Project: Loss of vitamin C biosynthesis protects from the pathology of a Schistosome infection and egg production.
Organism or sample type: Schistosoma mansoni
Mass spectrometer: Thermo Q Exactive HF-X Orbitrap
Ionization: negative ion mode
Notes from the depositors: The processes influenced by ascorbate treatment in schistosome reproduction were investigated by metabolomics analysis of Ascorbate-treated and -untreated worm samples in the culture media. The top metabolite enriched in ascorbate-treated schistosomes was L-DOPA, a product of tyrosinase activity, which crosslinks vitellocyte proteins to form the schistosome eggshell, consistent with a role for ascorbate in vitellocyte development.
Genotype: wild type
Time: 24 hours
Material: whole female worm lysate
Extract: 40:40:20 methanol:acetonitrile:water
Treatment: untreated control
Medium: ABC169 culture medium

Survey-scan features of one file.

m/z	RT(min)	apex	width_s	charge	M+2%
268.946	8.03	1.6e5	15	-	-
186.038	8.03	1.5e5	14	-	-
246.146	8.03	1.5e5	10	-	-
165.060	8.03	1.0e5	11	-	-
169.087	8.03	1.0e5	22	-	-
131.082	8.05	2.2e5	11	-	-
340.064	8.05	1.6e5	10	-	-
201.040	8.05	1.2e5	16	-	-
243.028	8.05	1.1e5	7	-	-
295.094	8.05	1.0e5	15	-	-
174.088	8.06	3.0e5	9	-	-
182.059	8.06	1.2e5	10	-	-
345.080	8.06	1.2e5	9	-	-
106.041	8.08	8.3e5	9	-	-
216.051	8.08	6.0e5	16	1	-
199.072	8.08	3.6e5	13	-	-
83.025	8.08	3.1e5	8	-	-
446.151	8.08	1.7e5	11	-	-
323.092	8.08	1.2e5	11	-	-
223.028	8.08	1.2e5	47	-	-
122.985	8.08	9.9e4	11	-	-
242.080	8.10	2.2e6	9	1	-
168.043	8.10	1.5e6	9	-	-
78.959	8.10	1.1e6	18	-	-
296.086	8.10	2.9e5	8	-	-
266.940	8.10	2.6e5	21	-	-
347.053	8.10	1.7e5	8	-	-
256.094	8.10	1.6e5	7	-	-
239.065	8.10	1.5e5	6	-	-
424.033	8.10	1.3e5	8	-	-
159.103	8.10	1.2e5	37	-	-
255.311	8.10	1.2e5	11	-	-
101.061	8.12	2.2e6	63	-	-
307.115	8.12	6.3e5	17	1	-
328.115	8.12	3.1e5	9	-	-
664.118	8.12	2.3e5	8	-	-
428.059	8.12	1.8e5	8	-	-
193.035	8.12	1.7e5	24	-	-
312.061	8.12	1.4e5	9	-	-
474.146	8.14	9.4e5	10	1	-
437.097	8.14	6.8e5	10	1	-
688.172	8.14	2.2e5	8	-	-
559.199	8.14	1.9e5	8	-	-
385.975	8.14	1.7e5	81	-	-
240.970	8.14	1.7e5	36	-	-
239.068	8.14	1.4e5	8	-	-
142.996	8.14	1.2e5	27	-	-
297.153	8.14	1.1e5	18	-	-
155.083	8.14	9.5e4	16	-	-
243.099	8.16	5.9e5	10	-	-
404.105	8.16	5.2e5	11	1	-
185.057	8.16	3.8e5	18	-	-
306.175	8.16	3.1e5	7	-	-
245.078	8.16	1.5e5	13	-	-
216.135	8.16	1.3e5	14	-	-
100.986	8.16	1.3e5	15	-	-
499.107	8.16	1.3e5	9	-	-
89.040	8.16	1.2e5	18	-	-
213.088	8.16	1.1e5	18	-	-
132.923	8.16	1.0e5	32	-	-
350.040	8.16	1.0e5	18	-	-
949.142	8.16	1.0e5	8	-	-
257.078	8.18	2.8e6	16	1	-
453.101	8.18	1.3e6	8	1	-
110.985	8.18	1.1e6	18	-	-
218.067	8.18	7.9e5	16	1	-
146.078	8.18	6.0e5	6	-	-
403.556	8.18	2.6e5	11	-	-
483.133	8.18	2.1e5	11	-	-
531.078	8.18	1.8e5	6	-	-
303.083	8.18	1.6e5	15	-	-
99.045	8.18	1.6e5	26	-	-
499.204	8.18	1.4e5	13	-	-
423.112	8.18	1.2e5	14	-	-
137.044	8.18	1.1e5	25	-	-
158.082	8.18	9.6e4	48	-	-
653.139	8.18	9.4e4	6	-	-
328.059	8.20	1.8e6	10	1	4
272.089	8.20	1.6e6	10	-	-
344.032	8.20	6.8e5	13	-	-
307.075	8.20	3.2e5	9	-	-
288.066	8.20	2.6e5	11	-	-
210.088	8.20	1.7e5	8	-	-
121.039	8.20	1.4e5	41	-	-
76.520	8.20	1.1e5	11	-	-
205.072	8.20	1.1e5	11	-	-
648.193	8.20	9.6e4	6	-	-
304.115	8.22	5.2e5	8	-	-
188.963	8.22	2.7e5	16	-	-
254.078	8.22	2.0e5	13	-	-
211.001	8.22	1.8e5	11	-	-
228.099	8.22	1.5e5	10	-	-
497.093	8.22	1.4e5	11	-	-
143.046	8.22	1.4e5	13	-	-
137.036	8.22	1.1e5	16	-	-
513.067	8.22	1.0e5	9	-	-
393.151	8.22	9.8e4	10	-	-
369.987	8.22	9.6e4	7	-	-
160.007	8.22	9.5e4	10	-	-
510.143	8.24	2.0e5	8	-	-
